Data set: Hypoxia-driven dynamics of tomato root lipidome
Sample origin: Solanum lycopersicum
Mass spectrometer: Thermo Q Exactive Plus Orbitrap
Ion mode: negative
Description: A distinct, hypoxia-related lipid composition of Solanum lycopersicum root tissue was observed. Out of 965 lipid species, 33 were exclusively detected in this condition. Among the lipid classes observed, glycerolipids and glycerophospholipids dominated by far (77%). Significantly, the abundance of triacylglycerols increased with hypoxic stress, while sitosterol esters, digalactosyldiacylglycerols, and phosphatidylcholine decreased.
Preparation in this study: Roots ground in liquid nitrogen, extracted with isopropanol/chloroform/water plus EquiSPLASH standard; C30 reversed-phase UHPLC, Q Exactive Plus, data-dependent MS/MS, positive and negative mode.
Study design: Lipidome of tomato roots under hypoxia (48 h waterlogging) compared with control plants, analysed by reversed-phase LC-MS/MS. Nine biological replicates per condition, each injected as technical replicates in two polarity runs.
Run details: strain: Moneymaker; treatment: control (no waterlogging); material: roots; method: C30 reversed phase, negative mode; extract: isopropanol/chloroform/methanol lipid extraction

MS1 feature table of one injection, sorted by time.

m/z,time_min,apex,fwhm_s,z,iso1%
553.503,30.05,5.6e4,125,-,-
176.913,30.08,1.4e5,6,-,-
523.510,30.08,9.5e4,108,-,-
113.988,30.13,6.3e5,21,-,-
112.998,30.13,7.5e4,16,-,-
119.946,30.13,6.1e4,356,-,-
134.894,30.16,3.1e5,52,-,-
112.981,30.16,1.8e5,32,-,-
519.173,30.16,6.8e4,128,-,-
495.479,30.19,1.0e5,188,1,41
537.526,30.19,8.0e4,108,-,-
509.494,30.21,1.0e5,168,-,-
113.023,30.29,2.6e5,48,-,-
112.981,30.32,1.9e5,8,-,-
176.913,30.37,1.7e5,6,-,-
395.998,30.37,5.6e4,45,-,-
299.919,30.40,6.2e5,483,-,-
196.811,30.40,1.4e5,95,-,-
160.841,30.46,2.3e5,124,-,-
203.799,30.46,7.4e4,66,-,-
138.019,30.51,4.4e5,436,-,-
359.190,30.51,3.6e5,569,1,25
112.980,30.54,1.8e5,13,-,-
198.808,30.54,1.6e5,94,-,-
397.163,30.54,9.1e4,124,-,-
112.998,30.54,7.0e4,27,-,-
422.186,30.56,6.6e4,86,-,-
395.166,30.59,1.2e5,136,-,-
164.835,30.64,7.0e4,92,-,-
162.838,30.67,2.1e5,132,-,-
218.817,30.70,3.1e5,165,-,-
193.815,30.72,3.1e5,121,-,-
222.811,30.72,9.6e4,116,-,-
416.228,30.75,2.4e5,393,-,-
295.182,30.78,1.1e5,254,-,-
311.169,30.78,8.3e4,301,-,-
112.945,30.80,2.0e5,32,-,-
113.024,30.83,1.2e5,14,-,-
257.857,30.83,1.0e5,139,-,-
168.029,30.83,8.3e4,10,-,-
154.014,30.83,6.9e4,18,-,-
241.758,30.83,6.2e4,131,-,-
176.913,30.86,1.5e5,6,-,-
166.050,30.86,7.2e4,94,-,-
177.844,30.86,6.3e4,61,-,-
222.044,30.86,5.9e4,94,-,-
233.166,30.88,8.5e4,176,-,-
112.998,30.88,7.0e4,16,-,-
271.832,30.88,6.0e4,113,-,-
369.243,30.97,7.1e4,473,-,-
151.039,30.99,7.7e4,115,-,-
220.814,31.02,2.9e5,165,-,-
367.907,31.02,2.4e5,275,-,-
112.980,31.02,2.1e5,40,-,-
116.920,31.05,2.9e5,68,-,-
427.286,31.07,6.9e4,138,-,-
112.998,31.07,6.7e4,18,-,-
385.266,31.07,6.4e4,218,-,-
112.988,31.10,2.0e5,142,-,-
300.920,31.10,7.7e4,296,-,-
386.209,31.21,7.7e4,559,-,-
313.972,31.21,7.2e4,235,-,-
309.208,31.21,6.8e4,450,-,-
112.946,31.23,2.2e5,26,-,-
112.980,31.23,2.2e5,45,-,-
183.066,31.23,6.6e4,108,-,-
273.828,31.29,6.2e5,168,-,-
384.263,31.29,3.7e5,666,-,-
275.824,31.34,6.1e5,157,-,-
137.023,31.34,2.4e5,668,-,-
277.821,31.34,2.1e5,141,-,-
259.854,31.45,7.0e4,118,-,-
112.945,31.53,2.3e5,37,-,-
145.040,31.53,6.0e4,257,-,-
239.067,31.56,1.3e5,679,-,-
294.180,31.56,9.1e4,526,-,-
113.024,31.58,1.4e5,21,-,-
112.972,31.58,5.6e4,15,-,-
112.980,31.64,2.3e5,36,-,-
459.291,31.69,8.1e4,186,-,-
325.185,31.72,7.3e4,52,-,-
165.018,31.75,1.1e5,382,-,-
481.884,31.75,7.4e4,32,-,-
527.874,31.80,1.4e5,288,-,-
158.892,31.80,6.6e4,11,-,-
112.988,31.83,2.3e5,94,-,-
527.467,31.85,1.8e5,452,-,-
232.986,31.88,2.0e5,505,-,-
353.213,31.91,2.9e5,677,-,-
116.920,31.91,2.7e5,115,-,-
112.980,31.99,2.5e5,49,-,-
180.066,32.02,6.0e4,358,-,-
500.439,32.02,5.5e4,139,-,-
195.085,32.07,6.1e4,227,-,-
528.875,32.10,7.3e4,154,-,-
163.112,32.18,8.9e4,290,-,-
112.998,32.18,6.7e4,21,-,-
639.593,32.20,5.6e4,249,1,58
112.981,32.23,2.4e5,42,-,-
158.892,32.29,9.2e4,29,-,-
112.997,32.29,6.5e4,27,-,-
584.533,32.31,5.9e4,189,-,-
113.023,32.37,3.5e5,8,-,-
138.019,32.45,4.7e5,141,-,-
112.980,32.47,2.7e5,28,-,-
137.035,32.47,6.1e4,188,-,-
272.020,32.50,7.0e4,28,-,-
460.887,32.53,6.1e4,199,-,-
194.082,32.61,4.1e5,813,-,-
459.887,32.61,1.3e5,301,-,-
158.892,32.61,1.0e5,23,-,-
513.451,32.61,5.9e4,313,-,-
201.076,32.64,5.5e4,29,-,-
100.932,32.66,5.8e5,71,-,-
112.980,32.66,2.5e5,29,-,-
407.169,32.66,2.4e5,450,-,-
113.023,32.69,3.4e5,15,-,-
112.946,32.77,2.8e5,31,-,-
112.997,32.77,7.7e4,44,-,-
127.039,32.80,8.6e4,758,-,-
112.945,33.04,2.8e5,8,-,-
158.892,33.04,8.5e4,32,-,-
112.980,33.07,2.7e5,37,-,-
112.997,33.15,8.1e4,29,-,-
112.981,33.18,2.9e5,39,-,-
368.962,33.18,8.6e4,431,-,-
138.018,33.26,4.6e5,8,-,-
583.530,33.26,1.1e5,436,-,-
112.990,33.26,1.1e5,26,-,-
225.897,33.26,6.5e4,40,-,-
112.980,33.28,2.8e5,36,-,-
113.023,33.31,3.5e5,19,-,-
145.050,33.34,3.5e5,490,1,9
118.029,33.34,5.8e4,23,-,-
113.024,33.42,3.6e5,11,-,-
242.082,33.42,9.7e4,549,1,23
158.892,33.42,9.1e4,18,-,-
197.081,33.45,5.8e4,26,-,-
369.194,33.47,5.7e4,300,-,-
112.946,33.55,2.9e5,23,-,-
112.998,33.55,8.5e4,21,-,-
139.006,33.58,9.4e4,554,-,-
112.945,33.64,2.7e5,29,-,-
158.892,33.69,9.8e4,26,-,-
528.470,33.69,9.0e4,334,-,-
556.501,33.69,6.7e4,81,-,-
119.107,33.80,1.3e5,771,-,-
205.839,33.85,1.9e5,421,-,-
112.981,33.88,2.9e5,52,-,-
116.920,33.93,2.3e5,115,-,-
112.997,33.96,6.9e4,45,-,-
211.097,33.96,5.7e4,41,-,-
125.023,33.99,6.3e4,233,-,-
112.980,34.04,3.0e5,52,-,-
113.023,34.07,3.5e5,23,-,-
191.000,34.12,6.4e4,149,-,-
207.836,34.15,1.8e5,423,-,-
113.024,34.18,2.5e5,13,-,-
158.892,34.20,1.0e5,18,-,-
345.909,34.23,8.6e4,246,1,29
144.066,34.26,1.7e5,963,-,-
112.998,34.28,8.5e4,23,-,-
209.833,34.28,7.3e4,371,-,-
248.974,34.28,6.1e4,50,-,-
158.892,34.31,9.4e4,11,-,-
113.023,34.34,3.5e5,13,-,-
112.945,34.39,3.1e5,26,-,-
499.436,34.45,1.2e5,447,-,-
112.973,34.47,6.2e4,29,-,-
555.498,34.53,1.4e5,463,-,-
113.023,34.55,3.7e5,18,-,-
162.019,34.55,1.4e5,949,-,-
158.892,34.55,8.2e4,11,-,-
112.980,34.61,3.2e5,36,-,-
112.945,34.74,3.1e5,16,-,-
227.982,34.74,1.8e5,500,-,-
112.997,34.74,7.9e4,19,-,-
128.034,34.82,8.2e4,789,-,-
113.024,34.88,3.7e5,15,-,-
112.946,34.91,2.8e5,10,-,-
159.102,34.91,7.0e4,81,-,-
152.034,34.93,1.9e5,632,-,-
408.172,35.01,6.2e4,402,-,-
113.024,35.12,2.5e5,10,-,-
158.892,35.12,1.1e5,29,-,-
112.946,35.15,3.0e5,8,-,-
113.023,35.23,3.6e5,23,-,-
112.980,35.28,3.1e5,50,-,-
113.024,35.31,2.2e5,8,-,-
112.997,35.34,7.8e4,31,-,-
113.023,35.42,3.8e5,15,-,-
112.998,35.42,8.7e4,11,-,-
112.981,35.47,3.4e5,49,-,-
158.892,35.47,8.4e4,6,-,-
124.990,35.50,1.4e5,682,-,-
131.070,35.53,1.3e5,578,-,-
176.912,35.53,1.1e5,11,-,-
438.209,35.55,2.8e5,404,-,-
413.897,35.55,1.8e5,402,-,-
248.974,35.55,5.8e4,109,-,-
113.024,35.58,2.6e5,6,-,-
158.892,35.58,1.1e5,10,-,-
112.945,35.66,3.0e5,37,-,-
113.022,35.69,2.5e5,6,-,-
112.981,35.74,2.8e5,10,-,-
158.892,35.74,9.9e4,10,-,-
113.023,35.80,3.9e5,39,-,-
656.339,35.80,6.2e4,203,-,-
113.024,35.82,2.1e5,15,-,-
187.060,35.82,5.4e4,45,-,-
112.989,35.88,4.3e5,6,-,-
112.990,35.88,1.4e5,19,-,-
112.998,35.91,9.3e4,28,-,-
113.022,35.96,1.7e5,16,-,-
158.892,35.99,1.1e5,24,-,-
658.336,35.99,5.7e4,126,-,-
100.945,36.01,7.2e4,310,-,-
112.981,36.04,3.2e5,15,-,-
145.086,36.04,1.7e5,1032,-,-
138.018,36.09,4.1e5,16,-,-
354.216,36.09,8.4e4,632,-,-
116.920,36.12,2.0e5,84,-,-
473.183,36.12,1.5e5,510,-,-
385.939,36.12,5.7e4,26,-,-
208.142,36.15,6.2e4,196,-,-
112.981,36.18,3.3e5,11,-,-
112.946,36.18,3.1e5,11,-,-
113.024,36.28,2.8e5,15,-,-
112.980,36.36,3.2e5,36,-,-
158.892,36.45,1.1e5,24,-,-
169.050,36.47,6.1e4,139,-,-
537.162,36.53,5.9e4,73,-,-
248.947,36.53,5.5e4,146,-,-
112.972,36.55,7.5e4,34,-,-
113.023,36.72,3.7e5,6,-,-
112.998,36.82,8.8e4,41,-,-
112.980,36.88,3.2e5,44,-,-
138.019,36.96,4.4e5,60,-,-
215.009,36.96,7.8e4,125,-,-
611.561,36.96,7.7e4,109,-,-
250.965,36.99,8.6e4,428,-,-
500.202,37.01,9.4e4,195,-,-
112.945,37.04,3.1e5,32,-,-
113.023,37.09,3.6e5,28,-,-
100.932,37.12,4.1e5,42,-,-
112.981,37.12,2.8e5,21,-,-
112.003,37.12,6.6e4,137,-,-
112.991,37.18,7.3e4,76,-,-
248.974,37.18,5.4e4,68,-,-
113.024,37.28,2.7e5,24,-,-
158.892,37.31,1.2e5,44,-,-
453.226,37.31,7.7e4,182,-,-
113.024,37.45,3.2e5,8,-,-
172.940,37.45,7.0e4,83,-,-
598.192,37.50,9.3e4,185,-,-
113.023,37.53,3.6e5,11,-,-
207.139,37.63,3.4e5,651,-,-
553.205,37.74,1.3e5,256,-,-
158.892,37.74,1.0e5,15,-,-
474.186,37.74,5.8e4,92,-,-
112.972,37.77,7.7e4,29,-,-
496.189,37.85,8.5e4,240,1,33
113.023,37.88,3.9e5,15,-,-
112.980,37.88,3.3e5,42,-,-
112.998,37.88,8.6e4,49,-,-
103.039,37.91,2.5e5,934,-,-
112.981,37.99,3.4e5,24,-,-
158.892,37.99,1.1e5,24,-,-
138.019,38.01,4.3e5,66,-,-
497.252,38.04,7.9e4,78,-,-
112.988,38.07,6.3e5,32,-,-
112.987,38.07,4.7e5,29,-,-
112.990,38.07,1.7e5,13,-,-
113.023,38.15,4.1e5,28,-,-
100.932,38.15,3.8e5,28,-,-
112.980,38.18,2.9e5,18,-,-
112.997,38.18,7.7e4,21,-,-
384.936,38.20,5.3e5,408,-,-
112.946,38.26,3.5e5,32,-,-
113.022,38.28,1.3e5,8,-,-
112.981,38.34,3.5e5,18,-,-
483.212,38.34,1.7e5,353,-,-
187.941,38.34,1.6e5,34,-,-
229.937,38.34,6.7e4,11,-,-
112.998,38.34,6.1e4,8,-,-
249.978,38.36,4.0e5,483,-,-
116.920,38.36,3.2e5,94,-,-
597.189,38.36,2.4e5,334,-,-
113.024,38.36,2.1e5,16,-,-
303.914,38.36,9.8e4,8,-,-
102.955,38.36,9.1e4,334,-,-
306.919,38.36,6.2e4,8,-,-
374.907,38.36,6.1e4,8,-,-
172.889,38.36,6.0e4,16,-,-
225.061,38.36,5.9e4,29,-,-
234.929,38.39,6.3e5,18,-,-
238.932,38.39,4.4e5,15,-,-
204.940,38.39,4.1e5,313,-,-
232.930,38.39,3.7e5,31,-,-
235.931,38.39,2.9e5,8,-,-
202.939,38.39,2.9e5,332,-,-
201.940,38.39,2.6e5,332,-,-
114.988,38.39,2.6e5,452,-,-
198.941,38.39,2.6e5,308,-,-
452.923,38.39,2.5e5,6,-,-
332.922,38.39,2.5e5,5,-,-
206.942,38.39,2.1e5,126,-,-
200.940,38.39,2.0e5,41,-,-
127.036,38.39,1.9e5,6,-,-
158.892,38.39,1.9e5,11,-,-
203.940,38.39,1.7e5,237,-,-
520.910,38.39,1.3e5,88,-,-
157.011,38.39,9.8e4,8,-,-
178.888,38.39,9.4e4,32,-,-
583.137,38.39,8.9e4,8,-,-
371.901,38.39,7.3e4,6,-,-
176.887,38.39,6.4e4,19,-,-
175.888,38.39,5.9e4,24,-,-
133.922,38.42,4.6e5,5,-,-
264.935,38.42,3.1e5,6,-,-
195.992,38.42,3.1e5,6,-,-
196.946,38.42,1.5e5,5,-,-
328.904,38.42,1.3e5,8,-,-
400.910,38.42,1.2e5,6,-,-
134.920,38.42,7.9e4,6,-,-
164.947,38.42,6.4e4,8,-,-
130.956,38.42,6.0e4,6,-,-
157.900,38.45,4.9e5,6,-,-
260.916,38.45,2.4e5,10,-,-
261.914,38.45,2.3e5,11,-,-
173.895,38.45,1.0e5,8,-,-
329.902,38.45,9.8e4,8,-,-
262.912,38.45,8.0e4,8,-,-
159.982,38.45,7.4e4,13,-,-
295.007,38.45,6.4e4,27,-,-
146.921,38.47,3.8e5,8,-,-
118.935,38.47,2.8e5,19,-,-
118.931,38.47,2.7e5,19,-,-
328.831,38.47,2.6e5,5,-,-
176.912,38.47,2.3e5,14,-,-
328.810,38.47,2.3e5,6,-,-
115.879,38.47,2.2e5,8,-,-
280.898,38.47,2.0e5,6,-,-
160.990,38.47,1.8e5,19,-,-
161.918,38.47,1.7e5,13,-,-
226.963,38.47,1.7e5,8,-,-
243.906,38.47,1.5e5,8,-,-
144.866,38.47,1.2e5,37,-,-
158.909,38.47,1.0e5,27,-,-
158.968,38.47,9.5e4,25,-,-
229.906,38.47,8.7e4,8,-,-
132.873,38.47,6.5e4,37,-,-
111.007,38.47,6.1e4,95,-,-
112.997,38.47,5.5e4,10,-,-
162.892,38.50,5.4e5,34,-,-
242.906,38.50,5.4e5,13,-,-
256.906,38.50,4.3e5,25,-,-
228.854,38.50,3.5e5,21,-,-
186.887,38.50,3.1e5,18,-,-
192.890,38.50,2.9e5,19,-,-
275.896,38.50,1.4e5,16,-,-
202.857,38.50,1.4e5,25,-,-
260.844,38.50,1.0e5,14,-,-
214.909,38.50,1.0e5,21,-,-
150.888,38.50,1.0e5,29,-,-
245.824,38.50,9.2e4,16,-,-
351.907,38.50,8.6e4,14,-,-
158.885,38.50,7.6e4,22,-,-
229.937,38.50,7.4e4,30,-,-
272.902,38.50,7.4e4,13,-,-
140.899,38.50,7.0e4,18,-,-
132.927,38.50,6.9e4,25,-,-
142.980,38.50,6.8e4,8,-,-
333.856,38.53,6.3e5,14,-,-
334.855,38.53,6.3e5,16,-,-
188.887,38.53,5.9e5,16,-,-
187.888,38.53,5.2e5,19,-,-
330.857,38.53,5.0e5,18,1,10
184.889,38.53,4.6e5,21,-,-
335.856,38.53,4.2e5,13,-,-
159.893,38.53,4.0e5,29,-,-
160.892,38.53,3.8e5,38,-,-
189.888,38.53,3.3e5,18,-,-
161.893,38.53,2.4e5,27,-,-
164.895,38.53,2.3e5,26,-,-
158.892,38.53,2.2e5,11,-,-
235.085,38.53,2.2e5,16,-,-
115.959,38.53,2.0e5,10,1,12
115.915,38.53,1.9e5,10,-,-
243.824,38.53,1.6e5,10,-,-
246.824,38.53,1.5e5,11,-,-
244.823,38.53,1.4e5,13,-,-
240.825,38.53,1.2e5,10,-,-
115.941,38.53,1.1e5,19,-,-
144.978,38.53,1.1e5,37,-,-
212.849,38.53,9.2e4,13,-,-
196.878,38.53,9.1e4,19,-,-
222.031,38.53,8.6e4,14,-,-
146.897,38.53,8.1e4,30,-,-
242.823,38.53,7.6e4,13,-,-
